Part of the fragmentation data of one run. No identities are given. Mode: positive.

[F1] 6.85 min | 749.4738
749.473:100 133.090:6 247.214:4 177.118:3 291.241:3 89.063:3 144.082:2 746.974:2 746.462:2 166.096:2 451.245:2 747.487:2 407.217:2 495.273:1 121.069:1 188.110:1 221.146:1 165.096:1

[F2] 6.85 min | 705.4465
705.445:100 133.090:5 247.213:3 177.118:3 89.063:3 291.241:2 702.435:2 451.244:2 144.082:2 166.096:2 702.941:2 703.447:2 407.217:1 121.068:1 495.273:1 165.096:1 147.085:1 188.109:1

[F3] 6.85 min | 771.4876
771.486:100 133.090:7 247.213:4 177.118:4 291.241:3 89.063:3 768.998:3 166.096:3 144.082:3 769.502:2 768.476:2 451.245:2 407.218:2 495.272:2 121.069:1 188.110:1 221.146:1 210.123:1

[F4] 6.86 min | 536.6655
536.665:100 534.355:40 534.993:37 534.658:36 534.857:22 133.090:15 89.062:13 177.118:11 121.068:10 451.242:9 407.216:8 247.213:8 533.365:7 495.272:6 144.082:5 241.223:5 363.188:4 291.239:4

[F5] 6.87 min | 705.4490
705.448:100 133.091:4 247.215:3 89.063:3 177.119:2 291.242:2 702.440:2 702.944:2 144.082:2 451.246:2 407.219:1 166.097:1 495.274:1 121.069:1 703.444:1 165.097:1 188.110:1 210.125:1

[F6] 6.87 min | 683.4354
683.434:100 133.091:4 247.215:3 680.426:3 89.063:2 680.929:2 177.119:2 291.243:2 451.245:2 144.083:2 407.218:2 166.097:1 681.434:1 121.069:1 495.273:1 188.110:1 147.085:1 165.097:1

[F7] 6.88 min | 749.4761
749.476:100 133.091:5 247.215:3 144.082:3 291.242:3 177.119:2 89.063:2 747.488:2 746.979:2 166.096:2 746.463:2 451.247:2 188.110:2 407.217:1 495.273:1 121.069:1 683.432:1 147.085:1

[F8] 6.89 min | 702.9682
133.091:100 247.215:71 177.118:56 89.063:55 291.242:50 144.082:43 166.097:40 451.247:31 407.218:28 121.069:25 165.096:22 495.272:21 188.110:19 147.086:17 221.147:16 701.426:15 337.218:14 87.048:14

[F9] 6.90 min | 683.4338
683.433:100 133.091:4 177.119:3 247.214:2 680.423:2 89.062:2 680.927:2 144.082:2 291.241:2 681.429:2 451.244:2 407.217:1 166.097:1 188.109:1 495.274:1 121.069:1 221.148:1 165.096:1

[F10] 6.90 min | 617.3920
617.391:100 614.383:4 133.091:3 540.023:3 247.215:3 614.886:2 89.063:2 177.118:2 291.242:1 121.069:1 407.217:1 451.244:1 615.384:1 478.004:1 558.035:1 495.273:1 144.082:1 166.096:1

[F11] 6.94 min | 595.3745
595.374:100 592.366:4 133.090:3 247.213:2 89.062:2 592.869:2 593.368:2 144.081:2 177.117:2 291.239:1 407.215:1 451.243:1 121.068:1 297.247:1 221.145:1 166.095:1 149.100:1 495.273:1

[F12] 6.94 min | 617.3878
617.388:100 319.234:27 540.022:10 320.237:6 478.003:4 558.033:3 133.090:3 614.379:3 247.213:2 615.382:2 476.006:2 614.881:2 89.062:2 393.982:2 614.716:2 291.242:2 615.049:2 451.242:2

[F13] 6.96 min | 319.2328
319.233:100 245.076:15 227.063:9 251.082:8 317.209:6 149.065:5

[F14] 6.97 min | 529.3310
529.332:100 526.328:6 527.334:4 133.090:3 526.828:3 233.083:2 121.067:2 89.062:2 247.213:2 177.115:2 85.105:2 451.240:2 144.081:2 407.214:1 163.117:1 495.268:1 125.097:1 135.084:1

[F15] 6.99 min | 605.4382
605.438:100 603.394:2 319.234:1 307.232:1 133.090:1 602.379:1

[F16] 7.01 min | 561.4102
561.411:100 559.350:2 267.164:1 89.063:1 133.090:1

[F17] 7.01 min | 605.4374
605.439:100 602.223:3 603.390:2 319.233:1 133.090:1 603.225:1 602.375:1

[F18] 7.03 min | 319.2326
319.234:100 151.069:5 317.212:5 251.085:4 255.092:4

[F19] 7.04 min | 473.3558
473.357:100 427.333:1 471.305:1 381.326:1 428.336:1 89.062:1 133.090:1

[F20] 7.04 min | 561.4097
561.411:100 559.351:2 133.090:1 89.062:1 177.118:1 144.080:1 267.166:1

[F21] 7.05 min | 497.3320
497.332:100 495.324:6 494.322:5 133.090:5 89.062:4 241.222:4 494.827:4 177.117:3 477.312:2 319.145:1 478.309:1 289.171:1 144.084:1 333.197:1 85.103:1 242.226:1 166.096:1 221.143:1

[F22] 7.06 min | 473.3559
473.357:100 471.305:1 133.090:1 427.333:1 89.062:1 381.325:1 177.117:1

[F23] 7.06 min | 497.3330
497.333:100 494.325:5 495.327:4 241.224:4 133.089:3 89.062:3 494.823:2 177.117:2 477.310:1 85.103:1 144.080:1 319.143:1 242.231:1 333.195:1 289.175:1 478.317:1

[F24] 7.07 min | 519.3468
517.384:100 519.347:73 516.338:3 516.840:2 133.089:2 89.062:2

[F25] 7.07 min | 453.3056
453.305:100 450.297:13 450.799:10 451.310:7 89.062:7 241.222:5 133.090:4 177.117:3 275.120:2 436.349:2 107.090:2 85.105:2 251.088:1 428.286:1 109.105:1 451.804:1 277.099:1 71.087:1

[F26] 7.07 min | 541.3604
541.360:100 538.353:4 133.089:3 241.222:3 539.362:3 538.852:3 89.062:2 177.118:2 144.081:1 242.227:1 166.096:1 363.171:1 85.104:1 333.198:1 188.108:1

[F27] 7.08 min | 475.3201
473.358:100 475.320:59 472.310:5 472.812:3 133.089:2 89.062:2 177.118:1

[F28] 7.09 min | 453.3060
453.307:100 450.298:13 450.799:8 451.306:5 89.062:5 133.090:4 241.223:2 275.118:2 251.088:1 428.281:1 177.117:1 277.103:1 289.169:1 85.102:1 102.072:1 71.088:1 242.228:1 123.121:1

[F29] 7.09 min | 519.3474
519.347:100 517.385:63 516.339:4 516.840:2 133.090:2 89.063:2 177.118:1 333.197:1 85.104:1 289.169:1 144.080:1

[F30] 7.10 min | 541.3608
541.362:100 538.354:5 133.090:3 538.853:3 89.062:2 241.223:2 539.368:2 177.117:1 144.080:1 333.196:1 525.300:1 289.168:1

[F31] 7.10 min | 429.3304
429.331:100 89.064:2 427.310:2 133.090:1 277.104:1 251.088:1 427.281:1 339.235:1 406.272:1 121.102:1 207.062:1 85.105:1 321.129:1 353.213:1 109.104:1 177.118:1 393.329:1

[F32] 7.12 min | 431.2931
429.331:100 431.292:41 428.786:11 428.283:10 89.062:3 133.091:3 251.086:2 277.105:2 233.078:1 429.790:1

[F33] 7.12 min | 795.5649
795.566:100 793.548:2

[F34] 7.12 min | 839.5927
839.593:100 837.574:1 133.090:1

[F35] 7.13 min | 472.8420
133.090:100 89.062:73 471.338:44 177.116:41 144.081:20 375.212:18 251.089:18 333.204:17 85.103:16 419.237:16 289.171:14 450.297:13 470.334:13 277.104:13 109.105:11 102.071:11 124.084:11 71.088:10

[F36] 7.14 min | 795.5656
795.566:100 793.551:1

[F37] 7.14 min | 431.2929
429.331:100 431.291:98 428.285:37 428.787:28 133.090:8 89.063:7 277.105:6 251.088:6 406.271:4 207.059:3 233.076:3 71.087:3 406.770:3 177.117:3 393.359:3 429.789:2 147.121:2 157.109:2

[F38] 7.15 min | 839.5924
839.593:100 837.574:1 133.089:1

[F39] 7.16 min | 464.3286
89.062:100 133.090:81 177.116:43 461.300:32 333.196:29 289.170:25 415.192:22 433.205:21 85.103:20 419.235:18 462.304:16 375.209:16 377.226:13 283.181:12 251.091:11 144.080:11 413.297:10 97.103:9

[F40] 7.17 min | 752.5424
752.542:100 749.522:2

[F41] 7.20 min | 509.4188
133.090:100 89.062:87 507.345:54 177.117:47 85.104:17 289.172:15 283.183:13 71.088:12 327.209:12 117.095:9 377.224:8 475.322:8 134.093:7 333.198:7 90.067:7 465.391:7 419.231:6 221.146:5

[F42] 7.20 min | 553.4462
133.090:100 89.062:55 177.117:42 551.370:24 85.104:18 71.088:10 333.198:10 221.143:10 289.169:8 371.241:8 134.094:7 178.120:6 377.221:6 111.119:6 127.152:5 509.418:5 519.345:5 99.119:5

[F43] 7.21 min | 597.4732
133.090:100 89.062:73 177.117:54 85.104:15 595.401:11 127.152:10 221.144:9 71.088:7 134.093:7 362.243:7 595.360:6 563.381:6 415.263:6 117.093:5 531.402:5 318.215:5 99.120:5 265.172:5

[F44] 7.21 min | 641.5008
133.090:100 89.062:57 177.117:47 85.104:14 117.095:9 575.427:8 221.145:8 127.150:6 99.120:6 134.093:6 71.088:5 638.434:5 639.433:5 183.217:5 459.290:5 641.501:5 265.171:5 315.299:5

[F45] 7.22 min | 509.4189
133.090:100 89.062:90 177.117:45 507.342:25 85.104:23 333.200:15 71.089:15 327.211:13 144.081:9 377.228:8 283.184:8 289.172:8 97.105:7 117.095:7 99.120:6 111.119:6 465.390:5 296.201:5

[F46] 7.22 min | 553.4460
133.090:100 89.063:74 177.117:43 85.104:18 551.367:11 221.145:9 71.088:8 134.094:8 333.198:8 99.120:7 371.236:7 377.227:6 519.350:6 111.119:6 296.203:5 113.137:5 90.066:5 144.081:5

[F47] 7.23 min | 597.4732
133.089:100 89.062:59 177.118:41 85.104:16 221.144:8 71.089:8 134.094:7 415.265:7 111.120:6 595.403:6 531.402:5 178.121:5 113.135:5 117.094:5 99.119:4 127.152:4 371.239:4 563.377:4

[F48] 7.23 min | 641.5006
133.090:100 89.062:56 177.117:42 85.104:15 575.427:10 221.146:7 638.433:7 134.092:7 117.094:6 127.152:6 113.135:6 71.089:6 183.217:5 265.171:5 111.120:5 175.102:4 131.073:4 315.299:4

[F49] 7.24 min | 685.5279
133.090:100 89.062:57 177.118:45 619.458:16 85.104:12 221.145:12 183.217:10 117.094:8 127.152:7 131.075:7 113.134:7 682.461:6 620.461:6 315.300:6 99.119:6 87.046:5 134.093:5 175.101:5

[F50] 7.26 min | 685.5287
133.090:100 89.062:68 177.117:52 270.324:23 619.458:16 183.216:15 85.104:13 221.146:12 134.094:9 127.152:7 71.088:7 113.136:6 117.095:6 175.102:6 99.119:5 450.296:5 271.273:5 355.291:5

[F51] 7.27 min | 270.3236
270.324:100 85.105:22 71.087:8 158.160:7 251.091:6 207.059:5 233.074:3 183.086:2

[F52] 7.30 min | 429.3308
429.331:100 89.063:1 133.090:1 251.087:1 406.268:1

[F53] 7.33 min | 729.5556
133.090:100 89.062:65 177.117:45 663.486:17 183.216:15 270.322:13 85.104:12 117.094:10 127.152:9 221.145:8 271.271:8 134.093:8 113.135:7 99.120:7 726.487:6 315.300:6 227.244:6 141.167:6

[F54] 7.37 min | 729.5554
133.090:100 89.063:58 177.118:49 663.484:49 664.487:19 183.216:18 85.104:16 221.145:13 270.323:9 127.152:9 117.095:9 726.492:9 134.093:9 680.457:6 315.298:6 175.102:6 87.046:6 71.088:6

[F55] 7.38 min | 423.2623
180.995:100 152.999:43 162.984:34 199.006:14 134.988:12 181.999:4 237.059:4 89.062:2 133.090:2 154.003:2 163.987:1 311.134:1 255.070:1 171.010:1

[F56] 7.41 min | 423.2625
180.995:100 152.999:48 162.984:35 199.006:15 134.988:13 181.998:5 237.059:4 89.062:2 154.002:2 133.090:2 163.987:2 171.010:2 311.134:1 255.070:1 106.992:1

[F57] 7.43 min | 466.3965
89.062:100 133.090:91 177.117:28 85.103:20 283.181:17 180.994:17 71.088:13 183.216:7 450.369:7 252.176:6 463.313:6 134.093:5 239.156:5 195.128:5 464.310:4 99.119:4 90.066:4 152.999:4

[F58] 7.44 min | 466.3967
89.062:100 133.089:84 177.117:30 85.104:18 283.183:15 71.088:12 239.156:10 134.094:8 463.318:7 180.996:6 183.216:5 127.151:5 90.065:5 97.103:5 252.173:4 195.127:4 151.101:4 99.120:4

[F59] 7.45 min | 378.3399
89.063:100 133.090:63 85.104:32 195.127:28 71.088:19 151.102:15 177.118:10 107.074:10 147.116:6 196.132:5 145.104:5 95.088:5 109.107:4 99.120:4 119.088:4 213.173:4 111.126:4 152.102:4

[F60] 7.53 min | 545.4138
545.415:100 543.398:2 487.372:1 543.360:1

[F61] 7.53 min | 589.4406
589.442:100 587.427:3 409.357:2 551.349:1 410.361:1 547.364:1

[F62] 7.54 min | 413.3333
413.334:100 395.378:1 355.291:1 411.308:1 157.106:1 159.122:1 95.088:1 411.376:1 173.138:1 81.072:1

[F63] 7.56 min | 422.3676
89.062:100 133.090:99 85.103:28 177.116:24 195.126:19 239.154:19 71.088:12 151.101:9 152.999:9 240.158:7 180.995:6 90.065:6 355.292:6 147.122:5 111.121:5 107.073:5 113.135:5 127.150:5

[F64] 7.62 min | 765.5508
765.549:100 763.522:3 355.292:1 762.463:1 762.510:1 133.092:1

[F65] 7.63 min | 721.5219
721.523:100 719.499:3 718.454:1

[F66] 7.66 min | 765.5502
765.549:100 763.503:1 762.502:1

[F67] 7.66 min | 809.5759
809.577:100 807.557:1 807.516:1 806.541:1 184.077:1 133.089:1 355.289:1

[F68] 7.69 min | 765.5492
765.549:100 763.505:2 762.513:1 355.287:1

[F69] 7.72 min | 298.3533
298.353:100 256.269:27 257.276:6 85.102:3

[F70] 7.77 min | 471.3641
453.346:100 454.349:39 383.339:32 425.352:32 469.357:22 384.341:16 426.356:13 435.332:9 455.351:8 143.072:6 81.074:6 229.164:6 367.302:6 407.340:5 97.065:5 95.089:5 293.290:5 366.301:5

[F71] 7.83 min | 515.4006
515.401:100 513.385:10 307.118:1 457.355:1 512.332:1 397.305:1 363.178:1 475.326:1 147.121:1

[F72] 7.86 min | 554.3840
554.383:100 551.394:14 552.396:6 133.089:3 89.062:2 327.208:2 117.094:2 443.355:1 107.087:1 95.085:1 177.116:1 161.101:1 550.383:1 151.116:1

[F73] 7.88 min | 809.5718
809.574:100 807.540:2 806.557:2 337.110:1 806.506:1 133.088:1 805.561:1 449.318:1 184.078:1 383.319:1

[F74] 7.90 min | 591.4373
411.370:100 589.439:65 412.374:34 413.377:5 591.445:5 429.381:4 393.362:1 157.104:1 81.071:1 430.384:1

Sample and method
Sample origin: Homo sapiens
Acquired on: impact
This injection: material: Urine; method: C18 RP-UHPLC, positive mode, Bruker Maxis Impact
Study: SEED - Disease-associated microbial species, for disease diagnosis and preventionof Type I diabetes
Keywords: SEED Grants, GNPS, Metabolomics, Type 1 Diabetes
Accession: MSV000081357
